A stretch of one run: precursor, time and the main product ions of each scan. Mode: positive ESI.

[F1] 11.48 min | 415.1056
73.048 / 44 | 80.948 / 285 | 82.945 / 55 | 91.058 / 110 | 149.075 / 63 | 218.129 / 213 | 303.326 / 55 | 309.730 / 45 | 344.974 / 100 | 357.147 / 1000

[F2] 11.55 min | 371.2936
57.071 / 50 | 62.983 / 35 | 74.097 / 1000 | 80.948 / 133 | 82.945 / 41

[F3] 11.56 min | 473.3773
74.097 / 1000 | 80.948 / 325 | 286.980 / 54 | 291.744 / 51 | 315.839 / 53 | 350.676 / 53 | 357.147 / 771 | 382.306 / 62

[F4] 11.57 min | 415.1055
74.097 / 42 | 80.948 / 275 | 90.977 / 42 | 91.057 / 60 | 229.952 / 45 | 286.267 / 48 | 344.975 / 108 | 345.944 / 49 | 357.147 / 1000 | 398.167 / 80

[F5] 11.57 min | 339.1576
54.003 / 46 | 80.948 / 78 | 142.939 / 1000 | 265.952 / 59 | 303.330 / 77 | 339.157 / 551

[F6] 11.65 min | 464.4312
57.071 / 88 | 74.097 / 1000 | 80.948 / 61 | 86.942 / 61 | 145.058 / 60 | 196.076 / 56 | 218.150 / 407 | 303.338 / 105 | 357.147 / 134 | 414.139 / 68

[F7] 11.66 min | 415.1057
63.982 / 30 | 80.948 / 308 | 82.945 / 52 | 95.991 / 33 | 357.097 / 34 | 357.147 / 1000

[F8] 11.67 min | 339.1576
142.938 / 1000 | 192.316 / 54 | 199.585 / 52 | 224.626 / 116 | 339.157 / 522

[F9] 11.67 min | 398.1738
74.097 / 144 | 80.948 / 76 | 287.910 / 61 | 348.096 / 60 | 357.147 / 1000

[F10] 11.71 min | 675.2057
60.011 / 40 | 75.021 / 39 | 217.906 / 168 | 303.311 / 31 | 380.927 / 29 | 525.084 / 35 | 540.113 / 836 | 563.028 / 29 | 572.103 / 78 | 675.205 / 1000

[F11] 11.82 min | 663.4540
57.071 / 266 | 74.097 / 55 | 303.316 / 51 | 327.078 / 356 | 383.140 / 436 | 439.204 / 562 | 495.266 / 1000 | 551.327 / 361 | 607.385 / 93 | 663.458 / 47

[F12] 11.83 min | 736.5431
57.071 / 147 | 74.097 / 1000 | 383.141 / 47 | 439.203 / 59 | 495.266 / 102 | 551.329 / 52 | 607.391 / 33

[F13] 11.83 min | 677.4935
65.074 / 36 | 74.097 / 1000 | 118.955 / 40 | 150.062 / 37 | 218.067 / 157 | 218.094 / 133 | 303.341 / 54 | 357.145 / 125 | 627.348 / 38

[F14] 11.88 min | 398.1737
66.043 / 45 | 74.097 / 102 | 80.948 / 64 | 92.918 / 56 | 218.159 / 305 | 303.343 / 75 | 357.147 / 1000 | 383.974 / 60

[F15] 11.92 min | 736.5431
57.071 / 147 | 74.097 / 1000 | 383.141 / 45 | 439.203 / 58 | 495.266 / 110 | 551.329 / 51 | 607.389 / 35

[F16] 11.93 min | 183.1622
56.943 / 110 | 57.071 / 76 | 72.938 / 187 | 74.097 / 979 | 90.948 / 68 | 97.969 / 175 | 113.964 / 1000 | 131.975 / 534 | 141.959 / 150 | 159.969 / 283

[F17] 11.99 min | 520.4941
57.071 / 103 | 74.097 / 1000 | 80.948 / 40 | 217.214 / 37 | 219.074 / 64 | 219.099 / 157 | 406.949 / 36

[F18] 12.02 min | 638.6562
74.097 / 432 | 218.077 / 435 | 281.295 / 276 | 282.279 / 1000 | 299.305 / 279 | 303.330 / 117 | 309.327 / 331 | 310.311 / 914 | 327.336 / 221 | 565.568 / 137

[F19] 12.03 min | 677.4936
60.954 / 61 | 74.097 / 1000 | 303.319 / 62 | 357.146 / 219

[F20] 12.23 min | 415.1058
80.948 / 304 | 82.945 / 50 | 303.327 / 32 | 357.096 / 38 | 357.147 / 1000 | 398.171 / 44

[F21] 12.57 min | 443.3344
72.046 / 28 | 80.948 / 44 | 107.070 / 29 | 110.970 / 31 | 217.026 / 219 | 217.053 / 101 | 280.217 / 30 | 303.339 / 76 | 322.019 / 38 | 443.335 / 1000

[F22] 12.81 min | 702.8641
90.977 / 742 | 99.904 / 60 | 129.987 / 89 | 158.964 / 582 | 161.211 / 60 | 217.085 / 448 | 217.111 / 114 | 226.951 / 1000 | 303.317 / 116 | 303.353 / 68

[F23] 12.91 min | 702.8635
53.075 / 51 | 90.977 / 796 | 104.055 / 56 | 129.987 / 61 | 158.964 / 579 | 226.951 / 1000 | 265.963 / 70 | 286.021 / 52 | 578.918 / 62

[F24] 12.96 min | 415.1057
80.948 / 284 | 82.945 / 63 | 218.088 / 111 | 303.343 / 40 | 357.147 / 1000 | 398.176 / 45

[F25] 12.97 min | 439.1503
55.523 / 53 | 80.948 / 117 | 118.565 / 67 | 131.403 / 60 | 171.617 / 66 | 218.532 / 367 | 351.169 / 61 | 371.163 / 1000

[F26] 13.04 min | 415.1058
73.047 / 567 | 80.948 / 223 | 82.945 / 73 | 91.058 / 1000 | 114.074 / 105 | 223.896 / 39 | 326.968 / 43 | 344.976 / 915 | 357.147 / 912 | 367.992 / 51

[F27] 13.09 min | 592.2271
56.984 / 44 | 57.071 / 112 | 74.097 / 1000 | 107.136 / 52 | 229.760 / 50 | 303.319 / 85 | 334.813 / 73

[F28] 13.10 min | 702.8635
90.977 / 732 | 129.988 / 48 | 158.964 / 627 | 218.112 / 201 | 218.137 / 51 | 226.927 / 67 | 226.951 / 1000 | 303.335 / 65 | 362.925 / 51 | 371.161 / 70

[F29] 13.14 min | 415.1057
73.047 / 159 | 80.948 / 232 | 82.945 / 56 | 90.977 / 59 | 91.058 / 333 | 225.213 / 52 | 344.976 / 276 | 357.147 / 1000 | 367.990 / 34 | 398.172 / 36

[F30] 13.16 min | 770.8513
90.977 / 616 | 127.978 / 64 | 158.964 / 653 | 193.219 / 54 | 226.952 / 1000 | 243.056 / 56 | 243.759 / 57 | 362.926 / 116 | 371.160 / 74 | 713.277 / 57

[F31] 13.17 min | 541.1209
80.949 / 104 | 82.945 / 72 | 89.060 / 98 | 217.036 / 404 | 217.061 / 96 | 303.312 / 72 | 303.346 / 88 | 357.145 / 260 | 391.222 / 58 | 541.120 / 1000

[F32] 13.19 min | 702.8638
89.060 / 41 | 90.977 / 746 | 129.987 / 43 | 158.964 / 602 | 226.952 / 1000 | 265.964 / 62 | 294.936 / 42 | 371.162 / 58 | 423.199 / 42 | 517.224 / 40

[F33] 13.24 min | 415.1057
80.948 / 207 | 82.946 / 148 | 90.977 / 48 | 225.224 / 39 | 344.977 / 56 | 357.147 / 1000 | 398.173 / 39

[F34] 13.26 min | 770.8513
90.925 / 47 | 90.977 / 725 | 94.018 / 55 | 129.988 / 97 | 158.964 / 618 | 210.185 / 130 | 226.951 / 1000 | 294.939 / 71 | 362.926 / 96

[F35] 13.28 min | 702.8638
80.948 / 46 | 90.977 / 653 | 158.964 / 605 | 218.072 / 76 | 218.098 / 163 | 218.766 / 43 | 226.951 / 1000 | 362.928 / 51 | 371.162 / 60 | 517.608 / 40

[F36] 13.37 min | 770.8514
90.977 / 597 | 129.987 / 72 | 158.964 / 523 | 226.952 / 1000 | 362.925 / 90 | 371.164 / 57 | 465.425 / 42 | 610.115 / 48

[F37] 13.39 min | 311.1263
142.939 / 1000 | 197.136 / 64 | 217.153 / 505 | 303.319 / 110 | 311.126 / 433

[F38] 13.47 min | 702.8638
74.097 / 50 | 90.977 / 699 | 105.041 / 44 | 129.988 / 74 | 158.964 / 648 | 226.928 / 50 | 226.952 / 1000 | 311.127 / 42 | 357.147 / 45 | 362.925 / 65

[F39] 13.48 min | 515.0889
90.977 / 161 | 142.938 / 317 | 144.030 / 53 | 237.130 / 47 | 303.309 / 60 | 303.345 / 110 | 311.126 / 1000 | 352.152 / 69 | 379.114 / 103 | 469.731 / 50

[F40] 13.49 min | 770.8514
73.884 / 47 | 85.021 / 45 | 90.977 / 691 | 158.964 / 560 | 226.928 / 74 | 226.951 / 1000 | 311.128 / 70 | 362.927 / 87 | 371.162 / 86 | 632.336 / 59

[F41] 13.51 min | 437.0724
74.097 / 110 | 80.948 / 540 | 142.939 / 412 | 303.318 / 108 | 311.127 / 1000

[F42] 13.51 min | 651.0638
74.097 / 46 | 90.977 / 202 | 142.939 / 181 | 158.964 / 99 | 198.905 / 37 | 226.952 / 54 | 311.126 / 1000 | 352.153 / 60 | 379.113 / 259 | 383.318 / 41

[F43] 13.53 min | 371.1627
80.948 / 80 | 82.945 / 272 | 142.939 / 147 | 217.184 / 70 | 217.211 / 114 | 222.167 / 24 | 303.340 / 38 | 311.127 / 221 | 313.123 / 32 | 371.163 / 1000

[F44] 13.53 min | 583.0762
74.097 / 93 | 90.977 / 304 | 120.049 / 37 | 142.939 / 257 | 158.964 / 93 | 303.341 / 77 | 311.087 / 55 | 311.126 / 1000 | 346.111 / 35 | 379.113 / 157

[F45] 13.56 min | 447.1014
90.977 / 69 | 142.939 / 414 | 218.090 / 107 | 311.126 / 1000 | 352.154 / 40

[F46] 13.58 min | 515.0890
90.977 / 117 | 142.939 / 248 | 217.264 / 198 | 303.343 / 41 | 311.126 / 1000 | 376.409 / 38 | 379.114 / 111

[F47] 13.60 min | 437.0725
74.097 / 117 | 80.948 / 565 | 90.977 / 98 | 120.956 / 50 | 142.939 / 541 | 283.267 / 62 | 303.335 / 61 | 311.127 / 1000

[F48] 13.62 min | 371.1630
80.948 / 55 | 82.945 / 251 | 104.124 / 20 | 142.939 / 107 | 303.327 / 52 | 311.126 / 216 | 313.125 / 28 | 371.163 / 1000

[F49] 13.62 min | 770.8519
73.103 / 62 | 74.097 / 71 | 90.977 / 517 | 134.913 / 55 | 158.964 / 607 | 220.888 / 212 | 226.952 / 1000 | 362.926 / 123 | 371.167 / 56

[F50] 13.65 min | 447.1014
90.977 / 101 | 142.939 / 483 | 217.038 / 198 | 303.321 / 39 | 311.126 / 1000 | 352.151 / 67

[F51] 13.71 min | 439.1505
82.945 / 140 | 89.060 / 53 | 90.977 / 64 | 93.965 / 48 | 142.938 / 73 | 218.145 / 330 | 303.333 / 57 | 311.125 / 242 | 371.115 / 78 | 371.163 / 1000

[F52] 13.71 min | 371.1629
53.032 / 17 | 80.948 / 57 | 82.946 / 188 | 142.939 / 98 | 303.307 / 21 | 303.344 / 53 | 311.126 / 152 | 325.702 / 22 | 371.163 / 1000

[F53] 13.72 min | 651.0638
90.977 / 267 | 142.939 / 191 | 158.964 / 68 | 226.953 / 60 | 263.968 / 54 | 303.324 / 124 | 311.087 / 77 | 311.126 / 1000 | 379.116 / 271 | 447.098 / 55

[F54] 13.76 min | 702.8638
90.977 / 633 | 129.988 / 42 | 156.175 / 178 | 157.178 / 42 | 158.964 / 686 | 220.894 / 100 | 226.951 / 1000 | 311.125 / 40 | 389.169 / 35 | 499.959 / 33

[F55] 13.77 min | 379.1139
90.977 / 46 | 142.939 / 617 | 303.328 / 40 | 311.126 / 1000 | 311.167 / 42 | 352.154 / 37

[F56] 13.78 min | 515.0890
74.097 / 45 | 90.977 / 111 | 142.939 / 242 | 256.193 / 54 | 275.877 / 49 | 303.333 / 165 | 311.127 / 1000 | 352.154 / 56 | 379.112 / 71 | 463.769 / 50

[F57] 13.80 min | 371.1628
80.948 / 37 | 82.945 / 120 | 142.938 / 59 | 204.832 / 24 | 220.048 / 64 | 227.978 / 29 | 311.126 / 139 | 371.163 / 1000

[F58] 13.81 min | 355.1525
73.048 / 54 | 82.946 / 162 | 90.977 / 176 | 91.058 / 93 | 142.939 / 603 | 158.964 / 39 | 275.198 / 18 | 285.009 / 60 | 303.337 / 20 | 355.153 / 1000

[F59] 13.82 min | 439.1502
80.949 / 55 | 82.945 / 57 | 90.977 / 57 | 142.939 / 75 | 218.942 / 128 | 218.968 / 129 | 303.327 / 59 | 311.126 / 164 | 328.958 / 51 | 371.163 / 1000

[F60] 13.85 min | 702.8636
90.977 / 729 | 129.988 / 44 | 156.175 / 292 | 157.178 / 56 | 158.964 / 562 | 217.018 / 68 | 217.043 / 198 | 226.952 / 1000 | 303.310 / 41 | 303.342 / 41

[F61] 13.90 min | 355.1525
73.047 / 36 | 82.946 / 112 | 90.977 / 138 | 91.058 / 59 | 142.939 / 604 | 158.964 / 37 | 218.840 / 47 | 275.194 / 24 | 285.010 / 48 | 355.153 / 1000

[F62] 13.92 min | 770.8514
90.977 / 566 | 105.989 / 35 | 129.987 / 36 | 158.964 / 554 | 226.951 / 1000 | 362.927 / 98 | 371.162 / 41

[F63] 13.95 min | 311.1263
90.977 / 110 | 106.951 / 65 | 142.939 / 1000 | 270.060 / 102 | 311.126 / 468

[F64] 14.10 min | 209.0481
111.066 / 489 | 117.960 / 1000 | 118.968 / 101 | 125.082 / 426 | 135.970 / 419 | 135.987 / 117 | 209.047 / 237

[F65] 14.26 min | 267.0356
51.941 / 425 | 67.935 / 456 | 73.047 / 856 | 91.058 / 1000 | 111.037 / 180 | 203.881 / 434 | 219.875 / 559 | 229.002 / 340 | 261.887 / 211

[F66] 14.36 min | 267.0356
51.941 / 291 | 67.935 / 413 | 73.047 / 919 | 91.058 / 1000 | 159.970 / 219 | 203.882 / 574 | 219.875 / 414 | 221.230 / 590 | 252.983 / 433 | 261.888 / 372

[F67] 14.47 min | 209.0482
117.960 / 171 | 125.082 / 197 | 185.927 / 87 | 192.981 / 108 | 193.018 / 104 | 194.995 / 115 | 203.881 / 115 | 203.939 / 311 | 207.034 / 256 | 209.048 / 1000

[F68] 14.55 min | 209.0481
57.070 / 126 | 82.053 / 115 | 117.960 / 182 | 125.082 / 151 | 155.975 / 184 | 193.017 / 163 | 194.997 / 132 | 203.938 / 266 | 207.034 / 236 | 209.048 / 1000

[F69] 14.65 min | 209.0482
67.935 / 137 | 91.058 / 132 | 117.960 / 280 | 125.081 / 134 | 155.975 / 243 | 193.017 / 168 | 203.882 / 137 | 203.938 / 292 | 207.033 / 210 | 209.048 / 1000

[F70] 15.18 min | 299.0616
68.068 / 167 | 73.047 / 247 | 80.003 / 146 | 91.058 / 153 | 100.030 / 167 | 219.891 / 354 | 219.916 / 335 | 268.996 / 302 | 285.029 / 861 | 299.063 / 1000

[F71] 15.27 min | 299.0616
73.047 / 193 | 75.044 / 205 | 91.058 / 275 | 219.893 / 464 | 237.171 / 216 | 268.996 / 363 | 285.029 / 862 | 290.205 / 154 | 299.063 / 1000

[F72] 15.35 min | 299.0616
73.047 / 185 | 91.058 / 276 | 135.867 / 149 | 219.904 / 658 | 268.996 / 335 | 283.027 / 252 | 285.029 / 1000 | 299.063 / 994

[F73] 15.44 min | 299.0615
73.047 / 147 | 80.905 / 105 | 82.941 / 111 | 219.906 / 546 | 225.041 / 112 | 227.832 / 119 | 268.997 / 255 | 285.028 / 731 | 299.062 / 1000

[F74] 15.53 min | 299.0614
73.047 / 222 | 91.058 / 160 | 138.994 / 139 | 219.912 / 584 | 225.040 / 156 | 268.997 / 312 | 285.029 / 1000 | 299.062 / 678

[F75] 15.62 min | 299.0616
73.047 / 151 | 79.873 / 102 | 91.058 / 181 | 102.072 / 108 | 219.911 / 522 | 225.821 / 143 | 268.996 / 340 | 285.028 / 1000 | 299.063 / 841

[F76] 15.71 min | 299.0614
82.867 / 163 | 91.059 / 179 | 111.929 / 179 | 157.841 / 154 | 219.032 / 752 | 268.997 / 377 | 285.028 / 928 | 299.062 / 1000

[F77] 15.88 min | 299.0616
91.058 / 148 | 180.908 / 135 | 221.044 / 378 | 268.997 / 283 | 285.027 / 787 | 299.062 / 1000

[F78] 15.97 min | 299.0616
91.058 / 271 | 97.864 / 161 | 119.137 / 184 | 223.836 / 384 | 268.996 / 494 | 285.028 / 1000 | 299.062 / 948

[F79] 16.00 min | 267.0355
73.047 / 821 | 82.954 / 88 | 91.058 / 1000 | 173.119 / 88 | 227.023 / 97 | 229.001 / 269 | 247.012 / 94 | 252.984 / 165 | 265.019 / 188 | 267.032 / 193

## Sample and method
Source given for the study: environmental samples
Mass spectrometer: Q Exactive
Material: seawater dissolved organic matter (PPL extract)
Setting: shipboard incubation experiment
Method: LC-MS/MS positive mode, Q Exactive
Study: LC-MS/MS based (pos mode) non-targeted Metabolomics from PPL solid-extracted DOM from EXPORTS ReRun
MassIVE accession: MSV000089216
